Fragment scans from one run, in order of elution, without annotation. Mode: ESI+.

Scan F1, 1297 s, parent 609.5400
tall [> 25 %] at m/z 218.969, 225.045, 253.318, 279.270, 257.263, 262.131, 281.120, 183.073, 213.062, 222.925, 245.298.
medium [5–25 %] at m/z 178.953, 182.156, 186.957, 227.197, 280.198, 222.150, 186.028, 263.118, 321.287, 205.029, 195.124, 255.130, 258.734, 382.678, 211.172, 369.988.

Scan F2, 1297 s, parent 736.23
tall [> 25 %] at m/z 547.435, 717.911, 546.441, 718.979, 609.439.
medium [5–25 %] at m/z 545.720, 610.419, 611.577.
short [≤ 5 %] at m/z 563.380, 700.317, 701.376, 716.237, 389.098, 549.356.

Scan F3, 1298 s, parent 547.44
tall [> 25 %] at m/z 237.226.
medium [5–25 %] at m/z 473.501, 239.226, 217.201, 163.015, 244.261, 161.084, 413.300, 174.962.
short [≤ 5 %] at m/z 291.141, 220.241, 169.118, 305.291, 363.199, 455.727, 313.390, 384.468, 199.182, 221.273, 301.321, 176.951, 289.159.

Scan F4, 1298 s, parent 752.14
tall [> 25 %] at m/z 609.331, 486.391, 733.393, 563.335, 564.169, 625.419, 724.330, 562.329, 723.128, 610.337.
medium [5–25 %] at m/z 589.218, 720.204, 487.550, 655.656, 750.564, 654.580, 707.222, 576.289, 585.452, 364.146, 734.786, 515.026, 456.261, 708.137, 732.462, 590.205, 501.371, 557.314.

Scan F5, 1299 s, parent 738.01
tall [> 25 %] at m/z 718.945, 547.414, 548.454, 720.155.
medium [5–25 %] at m/z 717.818, 611.453.
short [≤ 5 %] at m/z 700.995, 641.443, 564.479, 612.358.

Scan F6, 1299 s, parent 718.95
tall [> 25 %] at m/z 547.487.
medium [5–25 %] at m/z 495.527, 604.728, 659.277, 615.101, 701.586, 674.947, 521.438, 534.691, 348.025, 705.947, 259.195, 687.178, 466.895.
short [≤ 5 %] at m/z 195.105, 406.135.

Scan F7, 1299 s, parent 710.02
tall [> 25 %] at m/z 583.414.
medium [5–25 %] at m/z 603.179, 690.515, 621.081, 650.173, 693.270, 584.663, 692.225, 612.399, 593.777, 604.173, 512.586, 610.758, 691.387, 537.262, 611.616, 694.294, 432.487, 456.240, 663.697, 605.461, 557.709, 700.317, 628.229, 504.341, 677.760, 654.432, 648.472.

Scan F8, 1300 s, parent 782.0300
tall [> 25 %] at m/z 639.450, 501.306, 762.462, 764.329, 502.413, 609.416, 463.449, 702.009, 549.576, 315.155, 763.354, 509.517, 544.717, 625.638, 498.338, 684.703, 514.311, 643.175.
medium [5–25 %] at m/z 317.037, 608.460, 510.256, 748.555, 707.428, 500.335, 563.511, 683.909, 515.183, 453.151.

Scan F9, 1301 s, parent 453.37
tall [> 25 %] at m/z 435.375.
medium [5–25 %] at m/z 436.351, 322.246.
short [≤ 5 %] at m/z 323.331, 209.156, 340.263, 228.176, 341.264, 336.266, 226.150, 210.236.

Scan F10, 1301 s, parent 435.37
tall [> 25 %] at m/z 322.236.
medium [5–25 %] at m/z 209.085, 323.220, 336.206, 321.388, 226.146, 417.242, 339.281.
short [≤ 5 %] at m/z 210.057, 208.211, 227.187, 337.262, 228.191, 340.217, 418.355.

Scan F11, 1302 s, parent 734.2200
tall [> 25 %] at m/z 545.402, 609.464, 607.482, 608.549, 717.210.
medium [5–25 %] at m/z 716.476, 591.474.
short [≤ 5 %] at m/z 592.463, 715.314, 714.603, 732.617, 404.332, 562.529, 406.416, 453.107, 593.280, 544.325, 543.398, 702.876, 699.105, 665.235, 701.121, 421.125, 577.560, 618.501.

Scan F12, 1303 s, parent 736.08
tall [> 25 %] at m/z 609.437, 547.524, 546.460, 718.006, 610.403, 718.947.
medium [5–25 %] at m/z 611.559, 716.906, 545.419.
short [≤ 5 %] at m/z 593.576, 595.618, 716.100, 699.430, 594.892, 421.301, 563.496, 407.159, 676.202, 700.179, 390.245, 406.250, 682.324, 391.301, 656.018, 588.673, 607.723, 422.150, 495.466.

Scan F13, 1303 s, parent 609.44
tall [> 25 %] at m/z 281.235, 210.997, 341.331, 183.229, 223.188, 279.163, 263.252.
medium [5–25 %] at m/z 201.189, 353.358, 369.226.

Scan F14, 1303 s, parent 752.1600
tall [> 25 %] at m/z 486.434, 609.379, 724.189, 732.537.
medium [5–25 %] at m/z 707.106, 589.371, 468.372, 563.272, 723.241, 733.439, 720.188, 725.431, 564.278, 562.348, 611.530, 473.317, 708.438, 487.349, 364.433, 652.554, 575.469, 734.379, 503.537, 745.727, 576.369, 719.164, 222.154, 690.590.

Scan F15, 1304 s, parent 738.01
tall [> 25 %] at m/z 548.513, 719.076, 720.014, 547.497.
medium [5–25 %] at m/z 718.244.
short [≤ 5 %] at m/z 611.447, 612.582, 702.334, 641.293, 597.359, 460.397, 596.475, 610.727, 657.610, 701.246, 546.424, 569.808, 595.392, 717.200.

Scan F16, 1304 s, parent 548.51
tall [> 25 %] at m/z 237.110, 238.184, 219.246.
medium [5–25 %] at m/z 474.575, 376.275, 293.170, 220.020, 192.203, 275.193, 217.155, 320.220, 361.308.
short [≤ 5 %] at m/z 171.102, 187.104, 199.246, 313.240, 173.977, 150.141, 295.260, 285.241, 473.333, 491.352, 311.264, 454.342, 456.475, 265.975, 512.489, 173.011.

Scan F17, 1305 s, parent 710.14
tall [> 25 %] at m/z 692.307, 603.122, 583.455, 584.486, 691.241, 521.515, 520.477, 677.229.
medium [5–25 %] at m/z 604.173, 679.248, 612.516, 678.347, 664.459, 703.888, 569.307, 484.487, 501.326, 605.275, 693.137, 513.415, 681.509, 318.695, 689.752, 477.191, 519.115, 665.514, 577.149, 611.444.

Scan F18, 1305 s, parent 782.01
tall [> 25 %] at m/z 502.412, 498.477, 516.354, 683.279, 762.517, 517.302, 609.449, 639.483, 763.418, 514.931, 725.396.
medium [5–25 %] at m/z 501.364, 764.459, 669.290, 474.212, 594.157, 611.678, 734.754, 510.261, 570.620, 608.511, 629.465, 486.959, 503.246, 685.215, 637.353, 499.394, 497.308.

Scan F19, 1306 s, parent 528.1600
tall [> 25 %] at m/z 499.226, 349.305, 493.344, 257.128, 239.249, 500.249, 501.207, 331.180, 511.164, 215.180, 510.394.
medium [5–25 %] at m/z 229.143, 512.232, 485.377, 509.284, 498.179, 275.202, 483.325, 526.515, 484.183, 341.231, 513.123, 492.354.
short [≤ 5 %] at m/z 456.260, 468.274, 419.256, 265.244, 200.983.

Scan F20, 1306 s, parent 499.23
tall [> 25 %] at m/z 470.265, 471.254, 484.285, 485.308.
medium [5–25 %] at m/z 481.392, 472.186, 469.411, 456.236, 483.029, 444.350, 442.467, 443.279.
short [≤ 5 %] at m/z 311.031, 291.061, 454.253, 455.291, 325.991, 318.299, 415.426, 440.401, 426.674, 497.403.

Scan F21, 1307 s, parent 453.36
tall [> 25 %] at m/z 435.365.
medium [5–25 %] at m/z 436.444, 322.242.
short [≤ 5 %] at m/z 323.261, 209.069, 340.254, 228.220, 341.237.

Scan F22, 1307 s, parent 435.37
tall [> 25 %] at m/z 322.220.
medium [5–25 %] at m/z 209.105, 323.309, 226.133, 336.276, 417.286, 339.282.
short [≤ 5 %] at m/z 208.254, 210.186, 227.217, 340.301, 418.377, 228.225, 337.205.

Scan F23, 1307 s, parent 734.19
tall [> 25 %] at m/z 545.412, 607.414, 609.389, 608.408, 717.099.
medium [5–25 %] at m/z 591.535, 716.393, 592.492, 699.311, 715.302.
short [≤ 5 %] at m/z 674.451, 593.417, 404.411, 452.938, 421.214, 561.605, 639.368, 732.628, 406.388, 673.178, 309.277, 701.178, 555.404, 577.402, 535.281, 660.902, 718.214, 595.558.

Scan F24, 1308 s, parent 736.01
tall [> 25 %] at m/z 609.411, 546.488, 718.112, 717.233, 716.585, 545.412, 610.491.
medium [5–25 %] at m/z 547.433, 611.558, 719.108, 595.494, 699.333.
short [≤ 5 %] at m/z 421.235, 593.428, 389.161, 452.920, 594.707, 700.452, 563.671, 563.023, 465.866, 701.292, 422.147, 516.612, 607.078, 719.758, 601.552, 441.429.

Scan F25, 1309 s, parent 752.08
tall [> 25 %] at m/z 609.464, 610.454, 486.336.
medium [5–25 %] at m/z 364.185, 733.414, 732.525, 487.423, 387.348, 723.179, 734.428, 653.740.
short [≤ 5 %] at m/z 655.427, 514.412, 693.185, 474.344, 724.302, 563.251, 472.192, 501.407, 708.432, 468.316, 611.561, 589.189, 707.347, 590.426, 719.056, 562.294, 222.213.

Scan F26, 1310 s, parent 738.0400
tall [> 25 %] at m/z 548.403, 720.014.
medium [5–25 %] at m/z 547.420, 718.883, 611.515.
short [≤ 5 %] at m/z 718.279, 597.463, 595.482, 596.497, 565.399, 500.492, 612.467, 702.455, 391.172, 701.684, 693.314, 706.591.

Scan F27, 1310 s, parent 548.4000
tall [> 25 %] at m/z 238.238, 235.182.
medium [5–25 %] at m/z 474.374, 293.259, 244.041, 257.235, 220.184, 314.136, 438.439, 310.233, 233.222, 276.264, 294.254, 255.290, 161.042, 217.171.
short [≤ 5 %] at m/z 228.233, 257.900, 312.087.

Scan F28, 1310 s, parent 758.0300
tall [> 25 %] at m/z 739.230, 568.399, 567.390, 740.150.
medium [5–25 %] at m/z 738.520, 281.026, 586.498, 585.363, 428.909, 503.100, 701.301.
short [≤ 5 %] at m/z 740.971, 756.529, 544.580, 616.365, 418.288, 728.464, 446.375, 615.492, 724.990, 658.380, 617.504, 584.566, 354.881, 291.125, 659.626, 631.794, 569.433.

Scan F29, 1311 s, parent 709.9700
tall [> 25 %] at m/z 583.405, 584.539, 692.547, 690.499, 691.528, 677.048.
medium [5–25 %] at m/z 679.215, 575.663, 611.661, 432.412, 520.501, 612.473, 678.277, 651.311, 627.446, 566.458, 603.125, 673.451, 595.406, 682.772, 649.547, 536.223, 406.269, 559.260, 382.315, 600.420, 637.598, 622.592.

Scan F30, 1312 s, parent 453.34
tall [> 25 %] at m/z 435.306, 436.339.
medium [5–25 %] at m/z 322.256, 323.340.
short [≤ 5 %] at m/z 209.120, 340.253, 228.147, 341.255.

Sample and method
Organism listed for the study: Uncultured marine microbial community
Instrument: LTQ
Extract: intact polar lipids
Material: marine particulate organic matter
Setting: water column depth 140 m
Method: positive ionization, LTQ
Data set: Intact Polar Lipids from Marine Particulate Org Surface
